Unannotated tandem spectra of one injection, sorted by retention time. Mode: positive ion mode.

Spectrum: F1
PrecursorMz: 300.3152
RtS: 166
peak_mz: [128.0242, 136.9788, 140.1418, 161.1007, 162.9750, 163.0041, 163.0742, 164.9651, 178.1001, 180.9823, 186.1177, 189.9733, 194.0762, 197.0872, 214.1579, 219.0934, 220.9446, 223.9436, 227.1862, 236.2393, 237.1117, 239.2353, 240.9869, 257.2504, 258.2509, 264.2367, 266.9834, 276.0292]
abundance: [42, 40, 60, 38, 62, 40, 40, 69, 44, 34, 34, 31, 36, 35, 49, 67, 37, 38, 40, 31, 41, 71, 62, 100, 65, 37, 44, 34]

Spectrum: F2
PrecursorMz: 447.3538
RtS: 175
peak_mz: [101.0021, 158.9620, 219.1169, 222.0071, 234.9297, 237.1216, 243.1001, 244.9402, 259.1289, 279.9944, 296.9207, 302.0308, 312.0125, 325.9463, 336.0572, 339.2126, 371.0365, 379.0013, 416.6632, 445.3324]
abundance: [76, 85, 76, 70, 72, 77, 92, 68, 79, 66, 74, 92, 74, 77, 68, 81, 87, 83, 70, 100]

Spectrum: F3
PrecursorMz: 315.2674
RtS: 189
peak_mz: [140.9161, 158.0784, 158.9602, 185.0027, 191.0929, 195.0966, 208.9876, 218.1999, 239.0109, 239.1001, 239.1216, 257.1831, 292.9410, 295.0871, 310.8587, 313.2085, 313.3334]
abundance: [34, 33, 26, 29, 30, 32, 27, 37, 34, 29, 41, 38, 29, 34, 33, 100, 36]

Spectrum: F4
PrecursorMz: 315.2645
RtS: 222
peak_mz: [83.0326, 101.9514, 106.0913, 130.0429, 158.9641, 182.9070, 197.9628, 235.1277, 239.1593, 240.1661, 248.9769, 257.1307, 260.2254, 274.7088, 275.1971, 291.1103, 294.9593, 295.0960, 296.8796, 313.0856, 313.2072]
abundance: [24, 26, 28, 24, 30, 19, 19, 28, 66, 25, 19, 21, 21, 18, 25, 21, 25, 22, 27, 24, 100]

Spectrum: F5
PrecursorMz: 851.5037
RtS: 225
peak_mz: [75.0151, 147.0194, 226.9513, 262.9418, 315.8240, 374.9032, 426.9669, 437.1916, 437.2787, 438.1913, 438.9189, 439.1930, 445.1658, 550.9180, 591.3033, 680.0330, 719.0591, 725.7872, 732.6490, 758.2093, 808.0153]
abundance: [9, 10, 6, 7, 7, 6, 7, 100, 9, 21, 5, 9, 6, 6, 9, 8, 7, 6, 7, 7, 5]

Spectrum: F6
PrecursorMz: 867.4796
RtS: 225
peak_mz: [229.2096, 272.0999, 282.9088, 294.9356, 329.2385, 384.9132, 433.8568, 453.1676, 454.0599, 454.1714, 454.8617, 455.1617, 456.1673, 600.8592, 655.7308, 734.8320, 743.3250, 750.1273, 757.9464, 780.8959, 797.1945]
abundance: [5, 5, 6, 5, 5, 7, 5, 100, 6, 23, 5, 19, 8, 5, 6, 5, 6, 6, 6, 5, 6]

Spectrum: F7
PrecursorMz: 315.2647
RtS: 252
peak_mz: [67.8987, 102.0940, 149.0212, 155.0691, 214.9041, 225.8715, 230.9598, 248.9860, 259.9940, 266.9803, 268.0087, 274.1844, 277.3002, 301.0526, 303.2213, 313.1358, 313.2104]
abundance: [40, 50, 39, 41, 47, 34, 33, 42, 40, 46, 48, 41, 34, 32, 38, 38, 100]

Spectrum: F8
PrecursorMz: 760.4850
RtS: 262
peak_mz: [126.0575, 226.9556, 243.9506, 329.2274, 366.9319, 405.2406, 406.2426, 413.2713, 424.9132, 473.9077, 500.8557, 550.2592, 551.2212, 551.2585, 564.2730, 565.3256, 608.2858, 622.8643, 655.7457, 666.7673, 685.3571, 685.4181, 700.9680, 716.3611, 716.4091, 717.1496, 719.8271, 745.3820]
abundance: [49, 46, 70, 46, 62, 46, 43, 48, 51, 48, 52, 74, 57, 52, 79, 45, 46, 44, 56, 45, 100, 45, 48, 64, 55, 46, 52, 55]

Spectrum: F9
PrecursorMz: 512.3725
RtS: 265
peak_mz: [141.0871, 176.0455, 188.9600, 190.9676, 260.3151, 274.9296, 292.9156, 297.2326, 297.9123, 302.9339, 305.9057, 306.8919, 313.1628, 344.1950, 351.2428, 391.7748, 393.0598, 395.3473, 396.0955, 429.2100, 435.9019, 442.1349, 447.7888, 448.8842, 450.1077, 472.2281, 505.7614]
abundance: [58, 83, 80, 85, 93, 67, 60, 85, 58, 68, 82, 60, 70, 55, 62, 100, 67, 83, 68, 58, 68, 72, 65, 75, 85, 62, 92]

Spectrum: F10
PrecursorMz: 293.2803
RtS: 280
peak_mz: [65.9340, 134.1199, 141.1176, 158.1156, 158.9660, 158.9886, 160.1329, 161.1341, 169.9759, 170.9267, 208.9454, 212.9742, 218.0364, 221.0910, 229.9566, 229.9939, 230.9898, 231.9222, 232.1374, 246.9271, 252.9752, 254.9077, 268.9082, 273.2197, 274.8830, 277.2204, 291.1611, 291.2304]
abundance: [10, 10, 11, 17, 9, 9, 100, 14, 10, 10, 9, 12, 14, 12, 9, 15, 10, 12, 11, 11, 9, 9, 11, 61, 10, 9, 20, 11]

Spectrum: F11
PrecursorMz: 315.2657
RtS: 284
peak_mz: [164.0585, 179.7818, 185.1330, 197.1368, 257.1103, 257.2028, 258.2730, 277.0508, 284.9257, 295.0775, 297.2451, 313.2347, 313.3271]
abundance: [30, 26, 25, 27, 28, 24, 30, 27, 25, 24, 24, 100, 31]

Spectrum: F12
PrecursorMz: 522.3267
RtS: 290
peak_mz: [121.0627, 132.9812, 161.0749, 186.0860, 212.8836, 222.1248, 223.1278, 236.1528, 236.1742, 242.1129, 255.1421, 258.1162, 261.1043, 271.1046, 295.1970, 298.1411, 334.1834, 344.1979, 361.2436, 364.7225, 373.2153, 374.2378, 386.9006, 390.2322, 391.2573, 451.4745, 498.4912, 507.5148]
abundance: [31, 30, 31, 28, 30, 29, 39, 29, 33, 36, 31, 28, 34, 28, 32, 46, 29, 100, 68, 34, 31, 57, 29, 46, 29, 29, 42, 31]

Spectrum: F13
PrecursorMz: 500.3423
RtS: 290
peak_mz: [127.1113, 128.1228, 132.0787, 134.0571, 162.0910, 164.1064, 164.1349, 165.1102, 180.0699, 181.0485, 191.0773, 230.0495, 231.0526, 262.0894, 290.1589, 343.9736, 346.2338, 360.1464, 374.2312, 392.8648, 441.0332, 450.2492, 468.2480, 469.2498, 470.2419, 471.2531, 472.2606, 487.3152]
abundance: [7, 8, 7, 11, 8, 52, 8, 8, 8, 10, 10, 8, 8, 8, 8, 10, 23, 10, 100, 8, 8, 8, 28, 13, 26, 8, 8, 23]

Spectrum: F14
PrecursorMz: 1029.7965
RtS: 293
peak_mz: [164.1169, 226.9482, 408.1474, 426.2776, 511.4803, 523.2508, 523.8351, 524.2521, 526.3237, 526.4182, 527.3265, 527.3787, 528.3245, 652.7133, 774.9964, 776.1324, 791.6423, 944.2286, 962.8894]
abundance: [10, 7, 5, 5, 5, 6, 7, 6, 100, 4, 33, 7, 14, 5, 5, 5, 6, 5, 5]

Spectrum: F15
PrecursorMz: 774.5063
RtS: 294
peak_mz: [209.0394, 356.1592, 382.9881, 385.2070, 408.8629, 430.9102, 441.2292, 495.8328, 500.3180, 510.3375, 520.9195, 523.3111, 526.3344, 542.8867, 556.2946, 564.3052, 593.8660, 608.3257, 609.3469, 620.7115, 625.2941, 656.3811, 671.3846, 699.3713, 728.4322, 730.3741, 746.4337, 746.5779]
abundance: [48, 56, 48, 48, 44, 51, 100, 50, 40, 44, 49, 48, 54, 48, 45, 39, 53, 49, 57, 46, 53, 39, 40, 44, 44, 72, 62, 43]

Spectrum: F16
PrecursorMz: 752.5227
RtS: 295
peak_mz: [100.1151, 134.0942, 138.1250, 162.0914, 190.0850, 191.0910, 211.1331, 219.1090, 223.1094, 225.1768, 237.1242, 250.1003, 253.1547, 259.1460, 263.1466, 282.1740, 403.2238, 404.2264, 405.2215, 419.2514, 500.2756, 501.2784, 526.3251, 528.2720, 597.3026, 605.2788, 610.2888, 655.3732]
abundance: [17, 39, 14, 52, 32, 15, 14, 14, 13, 16, 29, 15, 100, 19, 14, 21, 23, 15, 16, 15, 54, 21, 22, 13, 23, 15, 14, 16]

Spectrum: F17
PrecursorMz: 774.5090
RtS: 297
peak_mz: [255.0620, 281.1294, 286.1387, 306.1786, 356.1578, 390.1943, 419.2485, 421.2591, 470.2563, 483.2450, 487.1729, 488.2891, 490.2521, 510.2931, 526.3269, 557.3098, 564.2780, 566.2897, 608.2995, 628.1896, 649.2701, 699.3689, 701.3741, 717.3917, 718.3809, 730.3749, 746.4036, 746.4414]
abundance: [48, 45, 42, 49, 93, 43, 54, 68, 46, 47, 49, 44, 42, 49, 86, 62, 100, 48, 89, 44, 58, 87, 45, 69, 77, 86, 57, 85]

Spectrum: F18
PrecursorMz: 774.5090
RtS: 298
peak_mz: [100.1126, 356.1548, 410.1512, 419.2552, 420.2572, 441.2353, 461.2715, 483.2549, 500.7896, 556.3034, 557.3087, 562.6938, 564.2755, 608.3078, 609.3101, 655.3404, 671.3837, 672.3853, 673.3861, 699.3716, 700.3791, 701.3820, 717.3823, 729.0817, 730.3806, 731.3664, 746.4044, 748.4107]
abundance: [29, 65, 33, 35, 35, 38, 40, 59, 29, 73, 38, 30, 74, 88, 30, 35, 51, 43, 40, 83, 51, 37, 41, 31, 100, 43, 46, 35]

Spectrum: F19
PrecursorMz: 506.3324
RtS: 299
peak_mz: [164.1070, 165.1095, 346.2371, 347.2413, 374.2340, 375.2355, 376.2391, 487.3159, 488.3186, 489.3215]
abundance: [17, 3, 17, 8, 100, 31, 4, 24, 10, 2]

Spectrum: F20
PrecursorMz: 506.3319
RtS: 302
peak_mz: [135.0009, 147.0857, 164.1066, 252.1594, 261.2998, 346.2385, 346.2683, 372.2309, 374.2320, 375.2400, 384.2076, 395.6849, 419.2236, 422.8206, 424.1883, 426.1372, 427.8765, 438.1743, 443.1658, 447.1500, 450.7464, 465.1600, 467.9623, 476.2417, 490.5208, 501.9880, 504.2267, 504.2887]
abundance: [27, 30, 23, 23, 27, 23, 29, 24, 100, 41, 23, 28, 22, 26, 26, 24, 28, 22, 24, 24, 22, 23, 26, 23, 42, 24, 22, 28]

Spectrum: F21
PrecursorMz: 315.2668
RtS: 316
peak_mz: [209.0909, 214.9193, 220.9330, 228.8764, 232.9614, 234.9306, 237.1439, 237.9229, 240.1379, 249.1790, 251.7519, 255.1319, 266.9850, 267.1964, 272.1304, 275.9613, 276.0142, 291.1453, 302.0284, 310.9321, 313.1747, 313.2103]
abundance: [19, 22, 20, 24, 22, 25, 24, 21, 27, 19, 25, 21, 24, 20, 23, 25, 25, 29, 22, 27, 21, 100]

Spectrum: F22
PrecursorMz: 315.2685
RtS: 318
peak_mz: [140.9822, 158.9351, 158.9928, 226.1722, 249.2106, 258.0677, 292.1036, 296.3017, 312.9178, 313.2058, 313.2875, 313.3333]
abundance: [35, 55, 42, 54, 42, 51, 50, 45, 50, 100, 38, 34]

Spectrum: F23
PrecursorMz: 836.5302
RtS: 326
peak_mz: [133.9812, 201.1351, 260.1244, 304.9792, 326.9333, 438.1978, 476.2601, 479.7143, 494.2838, 563.8992, 587.2372, 618.3109, 675.3252, 689.7248, 698.3639, 714.3070, 714.3557, 729.5184, 734.3958, 754.5598, 761.3914, 762.3719, 763.3780, 791.3939, 795.2186, 796.7961, 800.4062, 833.4351]
abundance: [51, 57, 100, 53, 52, 97, 52, 53, 53, 56, 53, 68, 51, 59, 52, 96, 59, 68, 52, 59, 99, 88, 49, 57, 49, 49, 63, 73]

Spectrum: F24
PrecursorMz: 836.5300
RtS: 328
peak_mz: [153.0383, 202.1043, 203.0900, 226.9472, 242.1222, 259.1163, 260.1219, 277.1135, 382.2180, 432.8393, 438.2004, 574.7242, 618.3185, 619.3315, 630.9620, 632.0120, 639.2933, 675.3431, 676.3375, 698.3044, 699.3088, 713.2717, 713.7500, 714.3062, 715.3047, 761.3826, 762.3897, 779.3837]
abundance: [25, 25, 26, 22, 27, 25, 94, 26, 26, 22, 33, 23, 100, 47, 23, 24, 32, 32, 29, 36, 23, 23, 25, 90, 53, 80, 68, 42]

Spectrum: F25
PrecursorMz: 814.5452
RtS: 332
peak_mz: [134.0954, 135.0987, 170.1167, 171.1191, 180.1002, 190.0838, 192.1372, 198.1126, 199.1130, 262.1433, 263.1491, 331.2013, 332.2038, 341.1838, 359.1959, 360.2035, 381.2105, 382.2161, 382.2458, 456.2469, 481.2742, 520.2798, 521.2855, 550.3597, 595.3115, 596.3185, 635.3380, 636.3465]
abundance: [100, 7, 13, 6, 38, 6, 10, 35, 7, 68, 8, 68, 25, 12, 66, 10, 6, 8, 9, 12, 14, 46, 19, 6, 10, 11, 13, 7]

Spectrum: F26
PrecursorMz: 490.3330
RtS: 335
peak_mz: [176.0212, 288.9167, 294.9958, 323.2172, 327.1031, 334.9664, 353.7411, 357.0196, 360.1621, 365.1459, 373.0429, 385.1653, 395.8607, 421.2199, 424.1778, 426.6934, 437.3018, 443.1909, 455.3181, 485.2355, 487.1660, 487.2934, 488.3009]
abundance: [75, 60, 75, 55, 54, 60, 63, 55, 60, 42, 57, 100, 55, 57, 57, 71, 60, 63, 57, 55, 74, 65, 62]

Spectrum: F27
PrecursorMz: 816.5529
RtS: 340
peak_mz: [134.0964, 175.0309, 180.1059, 191.0863, 199.1127, 262.1397, 263.1445, 313.9105, 351.1727, 355.9507, 359.1919, 371.1679, 388.2625, 408.2791, 430.2442, 493.2859, 520.2841, 622.3340, 635.3307, 678.3432, 694.3414, 694.4464, 715.3560, 744.1721, 788.4420, 796.4650, 814.2355, 814.4354]
abundance: [33, 19, 28, 21, 15, 15, 16, 17, 18, 16, 24, 17, 18, 16, 16, 16, 19, 16, 16, 25, 18, 17, 20, 20, 20, 16, 21, 100]

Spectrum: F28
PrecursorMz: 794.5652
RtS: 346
peak_mz: [127.0898, 185.1398, 200.9421, 226.9502, 237.1188, 249.1660, 270.9738, 282.9027, 287.1692, 305.1902, 311.1898, 315.0047, 330.9093, 391.1934, 429.7640, 472.2753, 474.2720, 529.2870, 579.3462, 611.5651, 629.8829, 679.4169, 714.9736, 719.4520, 720.6193, 722.4115, 730.3093, 760.2668]
abundance: [22, 24, 20, 25, 22, 21, 21, 25, 26, 22, 33, 24, 21, 22, 20, 43, 23, 20, 21, 27, 22, 20, 20, 24, 23, 100, 24, 20]

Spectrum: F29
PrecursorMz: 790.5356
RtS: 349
peak_mz: [130.0002, 161.0208, 180.0448, 220.9326, 362.2409, 402.2475, 412.2217, 417.2222, 506.2247, 515.8825, 524.7971, 579.3421, 625.3497, 669.2178, 695.3961, 696.9093, 715.3835, 722.4164, 722.4802, 723.4175, 756.8259, 766.6895]
abundance: [35, 32, 30, 33, 32, 25, 32, 32, 28, 35, 32, 30, 18, 34, 32, 33, 26, 100, 28, 27, 31, 34]

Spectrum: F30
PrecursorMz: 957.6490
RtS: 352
peak_mz: [121.0989, 226.9576, 238.9489, 313.2664, 326.9041, 330.9677, 347.1987, 419.1755, 564.8170, 613.1219, 718.7092, 777.0497, 806.4942, 815.7088, 822.9423, 836.4125, 856.8026, 875.2717, 879.8813, 881.7061, 888.2412, 894.5981, 895.5209, 896.5215, 939.5120, 949.3383, 954.8285, 955.8975]
abundance: [49, 56, 50, 52, 49, 57, 49, 62, 56, 56, 69, 51, 49, 50, 59, 79, 49, 46, 50, 56, 50, 61, 65, 49, 100, 54, 49, 48]

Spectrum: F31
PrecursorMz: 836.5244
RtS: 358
peak_mz: [135.0023, 139.0880, 220.0966, 260.1250, 292.9777, 363.1650, 424.2089, 430.9238, 438.1932, 439.2072, 456.8293, 481.2403, 531.2387, 618.3136, 629.2984, 698.3062, 700.1320, 700.9402, 714.3098, 715.3203, 761.3864, 763.4004, 779.3985, 790.4218, 793.4334, 834.3912, 834.4899, 834.7763]
abundance: [21, 25, 21, 25, 21, 21, 28, 25, 51, 36, 22, 24, 22, 47, 21, 50, 20, 22, 100, 34, 24, 27, 22, 24, 23, 22, 25, 20]

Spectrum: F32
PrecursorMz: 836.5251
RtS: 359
peak_mz: [144.9854, 168.0983, 180.1005, 202.0802, 203.0772, 226.9509, 228.1236, 260.1282, 288.9182, 294.9392, 313.1142, 320.2030, 332.9572, 421.2112, 438.1936, 439.2007, 564.2812, 565.2649, 618.3259, 714.3100, 715.3158, 734.3847, 761.3911, 771.4942, 781.4191, 793.4577, 833.4482, 834.4624]
abundance: [35, 34, 43, 34, 43, 39, 42, 50, 45, 43, 48, 34, 46, 34, 100, 36, 34, 34, 35, 48, 45, 38, 73, 35, 35, 37, 48, 79]

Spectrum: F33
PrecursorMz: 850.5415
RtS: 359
peak_mz: [278.1034, 290.9375, 362.9169, 380.2042, 409.2285, 452.2119, 470.2206, 510.2384, 546.8439, 561.1235, 628.7490, 632.3307, 634.3396, 651.3870, 654.3409, 686.0608, 728.3311, 748.4082, 748.7932, 751.4592, 775.3879, 847.4662, 847.5095, 847.7789, 848.4652]
abundance: [53, 37, 39, 41, 42, 63, 38, 37, 56, 44, 59, 100, 38, 37, 46, 39, 32, 46, 39, 39, 32, 37, 36, 37, 68]

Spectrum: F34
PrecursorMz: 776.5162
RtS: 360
peak_mz: [135.0072, 136.0469, 158.9666, 226.9529, 228.1626, 285.9091, 336.9230, 371.1525, 373.2024, 409.8849, 424.9302, 437.1875, 483.2719, 520.2973, 523.9210, 545.9044, 558.3102, 564.2820, 577.0584, 596.3563, 597.3091, 637.1141, 649.7375, 713.4838, 716.1491, 724.8552, 731.9602, 773.4810]
abundance: [79, 66, 68, 68, 95, 61, 76, 60, 77, 79, 63, 73, 60, 81, 60, 77, 61, 66, 66, 65, 73, 61, 61, 68, 65, 65, 81, 100]

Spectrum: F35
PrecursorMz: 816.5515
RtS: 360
peak_mz: [134.0949, 180.0951, 198.1174, 199.1126, 200.9024, 226.9487, 261.1253, 263.1412, 290.1676, 331.1905, 333.2078, 359.2046, 376.8864, 399.2231, 424.1881, 428.2578, 430.2422, 438.2038, 481.2050, 520.2866, 585.1505, 607.1289, 634.8660, 638.8380, 694.3500, 760.4360, 813.5258, 814.4389]
abundance: [37, 36, 27, 21, 19, 30, 19, 26, 19, 21, 22, 31, 20, 30, 20, 19, 25, 20, 20, 24, 21, 22, 22, 19, 26, 27, 22, 100]

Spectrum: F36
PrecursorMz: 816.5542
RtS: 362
peak_mz: [111.0444, 134.0947, 134.1274, 135.0999, 152.1054, 160.9700, 170.1193, 180.1001, 182.1116, 194.1268, 198.1200, 221.1777, 262.1391, 331.1989, 332.2067, 410.1631, 430.8988, 438.2041, 457.2758, 482.2708, 492.2885, 521.3010, 596.3128, 648.8301, 694.3414, 726.8444, 735.1995, 814.4415]
abundance: [25, 44, 22, 22, 24, 27, 38, 23, 24, 22, 28, 23, 61, 84, 23, 25, 23, 33, 22, 23, 28, 25, 24, 27, 30, 23, 29, 100]

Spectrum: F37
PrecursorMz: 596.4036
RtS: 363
peak_mz: [142.0749, 174.9469, 196.1305, 243.9483, 263.1379, 266.1335, 315.1814, 338.1738, 363.1880, 364.1922, 365.2007, 383.1918, 395.9108, 396.9250, 401.2025, 402.2032, 431.2753, 466.7972, 476.2689, 483.2489, 501.7661, 517.9089, 525.2983, 534.9606, 537.2966, 559.3817, 578.9634, 584.8819]
abundance: [23, 22, 55, 19, 40, 23, 21, 23, 100, 52, 42, 57, 21, 24, 35, 24, 19, 19, 28, 29, 22, 20, 21, 26, 21, 28, 23, 20]

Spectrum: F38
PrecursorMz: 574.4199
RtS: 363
peak_mz: [132.1049, 133.9801, 166.0846, 173.0858, 186.1485, 196.1349, 197.1467, 214.1444, 226.9503, 261.1804, 270.1707, 294.1303, 301.1451, 304.0894, 308.9142, 313.9568, 331.2166, 341.0193, 343.2056, 358.7535, 363.1957, 375.9913, 419.2240, 447.2899, 474.3078, 546.3495, 547.3474, 559.3441]
abundance: [50, 41, 49, 50, 90, 46, 37, 100, 42, 35, 33, 34, 41, 39, 34, 38, 36, 40, 35, 62, 46, 42, 37, 55, 41, 35, 33, 41]

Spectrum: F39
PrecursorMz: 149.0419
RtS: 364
peak_mz: [91.0525, 105.0734, 106.0056, 108.0808, 119.0708, 120.0788, 123.9643, 132.0020, 134.0966, 135.1042, 136.1098]
abundance: [21, 26, 25, 21, 27, 32, 24, 18, 47, 100, 25]

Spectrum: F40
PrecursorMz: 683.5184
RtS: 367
peak_mz: [107.9691, 131.0686, 219.0818, 226.9473, 243.1222, 244.1285, 248.3093, 259.0814, 267.9804, 276.0469, 288.9253, 301.1401, 315.0047, 331.1779, 396.9249, 401.4771, 529.9832, 533.9163, 568.8004, 585.0983, 597.3182, 608.9305, 614.9308, 679.4673, 680.4725, 680.9687]
abundance: [85, 69, 70, 66, 82, 58, 67, 61, 66, 75, 70, 63, 61, 69, 57, 76, 54, 67, 54, 60, 100, 52, 64, 85, 45, 69]

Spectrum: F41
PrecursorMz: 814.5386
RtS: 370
peak_mz: [62.0477, 129.0536, 134.0967, 135.0974, 155.0847, 158.9720, 165.1245, 170.1190, 180.0981, 219.1174, 220.1407, 259.1490, 262.1409, 263.1453, 331.2009, 332.2030, 359.1982, 360.1573, 360.2034, 369.2162, 384.2190, 398.2042, 400.2322, 456.2528, 521.2863, 578.3106, 583.8963, 786.4319]
abundance: [11, 12, 55, 17, 12, 11, 10, 18, 53, 11, 12, 11, 53, 31, 100, 28, 33, 10, 13, 12, 10, 11, 11, 10, 21, 12, 11, 13]

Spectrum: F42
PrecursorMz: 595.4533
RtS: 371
peak_mz: [155.0649, 158.9620, 185.0751, 272.0876, 277.1592, 287.1459, 307.8766, 314.9910, 375.1818, 391.9184, 473.3423, 509.2682, 513.2556, 523.2856, 525.2988, 525.7640, 535.9142]
abundance: [51, 66, 62, 62, 65, 66, 88, 57, 62, 87, 53, 100, 63, 40, 54, 56, 56]

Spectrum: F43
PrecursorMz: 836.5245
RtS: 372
peak_mz: [260.1233, 421.2110, 438.1992, 439.2010, 456.2081, 618.3105, 619.3146, 675.3338, 698.3138, 714.3091, 715.3148, 761.3860, 762.3857]
abundance: [45, 24, 85, 37, 21, 46, 23, 26, 33, 100, 36, 71, 24]

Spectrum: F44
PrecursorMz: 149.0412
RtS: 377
peak_mz: [105.9525, 106.0263, 106.0734, 116.9742, 121.0289, 123.9647, 131.9269, 132.0800, 134.0958, 135.1020, 136.1124]
abundance: [9, 11, 19, 14, 9, 8, 10, 10, 8, 100, 13]

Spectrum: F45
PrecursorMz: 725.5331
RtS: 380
peak_mz: [135.0026, 160.9704, 220.0966, 288.1561, 322.8801, 333.1849, 353.2651, 400.1792, 415.2658, 419.2288, 463.2580, 508.2688, 508.8521, 515.2279, 515.3196, 517.3122, 531.7493, 610.2041, 612.3608, 613.3640, 614.3817, 661.4169, 680.2069, 697.4512, 697.6088, 722.4381, 722.4942, 725.5269]
abundance: [10, 12, 12, 12, 10, 13, 15, 19, 12, 10, 11, 12, 10, 10, 13, 15, 10, 10, 100, 34, 10, 11, 12, 11, 11, 15, 13, 13]

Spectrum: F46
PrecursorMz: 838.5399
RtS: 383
peak_mz: [288.9290, 304.9230, 359.1610, 363.1704, 379.9530, 381.1875, 387.1860, 422.2406, 438.1943, 496.8223, 548.9086, 567.8049, 590.0574, 618.3311, 628.7755, 666.7647, 669.0377, 698.4915, 708.6517, 720.4867, 722.8494, 731.6014, 740.7797, 781.4140, 787.5406, 831.5442, 835.9223, 836.4128]
abundance: [33, 37, 40, 36, 45, 41, 34, 38, 51, 34, 35, 37, 33, 48, 34, 61, 36, 41, 34, 44, 40, 41, 39, 40, 34, 43, 33, 100]

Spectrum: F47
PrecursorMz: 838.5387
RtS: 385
peak_mz: [158.9771, 180.1037, 226.9476, 281.1221, 348.2786, 363.1620, 413.2569, 419.1960, 431.9042, 438.1942, 439.2096, 468.2090, 496.2328, 553.0798, 620.3338, 714.3109, 719.3978, 725.9882, 735.4047, 758.4092, 763.3983, 764.9279, 778.9203, 781.4158, 782.4115, 794.4408, 834.4390, 836.4196]
abundance: [24, 24, 26, 24, 24, 30, 25, 35, 27, 51, 27, 39, 31, 27, 33, 100, 28, 27, 33, 27, 57, 28, 35, 30, 29, 32, 33, 76]

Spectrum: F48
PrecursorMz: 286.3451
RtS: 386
peak_mz: [167.1431, 183.2121, 186.9342, 220.9365, 284.2943, 284.3286]
abundance: [45, 26, 29, 38, 34, 100]

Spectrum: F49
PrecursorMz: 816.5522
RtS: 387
peak_mz: [134.0949, 135.1019, 180.0982, 258.1218, 262.1457, 288.1538, 331.2016, 352.9956, 359.1995, 394.2044, 401.2634, 402.2435, 438.1918, 439.2083, 492.2930, 503.1181, 520.2736, 538.2430, 597.2896, 598.3314, 599.3354, 678.3467, 680.3621, 694.3379, 741.4128, 742.4153, 743.6095, 813.9196]
abundance: [47, 24, 31, 19, 45, 43, 62, 19, 44, 27, 19, 26, 42, 19, 27, 19, 26, 40, 18, 26, 29, 24, 19, 100, 44, 38, 25, 18]

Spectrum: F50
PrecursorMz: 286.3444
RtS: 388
peak_mz: [97.0633, 126.0937, 133.0835, 142.9778, 220.0905, 227.1994, 238.9550, 242.1152, 268.2610, 269.0372, 274.2682, 283.8510, 284.3284]
abundance: [34, 44, 48, 45, 43, 39, 40, 35, 40, 35, 39, 36, 100]

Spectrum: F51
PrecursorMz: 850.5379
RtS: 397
peak_mz: [130.9916, 226.9489, 260.1328, 276.9710, 292.9550, 358.9770, 370.8859, 452.2145, 482.3690, 501.3220, 606.2936, 611.0064, 629.8550, 689.3520, 713.3414, 713.3808, 728.3238, 729.3235, 737.9191, 748.4146, 756.3789, 775.4038, 776.3897, 792.7552, 807.9817, 820.8903, 826.8188, 847.4699]
abundance: [60, 85, 67, 72, 100, 57, 60, 75, 69, 65, 63, 64, 65, 75, 64, 59, 79, 76, 100, 67, 64, 93, 95, 59, 95, 63, 77, 57]

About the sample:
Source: Cyanobacteria
Acquired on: maXis
Study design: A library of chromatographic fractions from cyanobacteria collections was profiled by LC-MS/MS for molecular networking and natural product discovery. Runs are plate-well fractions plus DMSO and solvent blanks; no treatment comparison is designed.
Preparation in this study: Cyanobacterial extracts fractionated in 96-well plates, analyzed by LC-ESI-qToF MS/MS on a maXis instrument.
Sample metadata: method: LC-ESI-qToF MS/MS, maXis
Project: Cyanobacteria
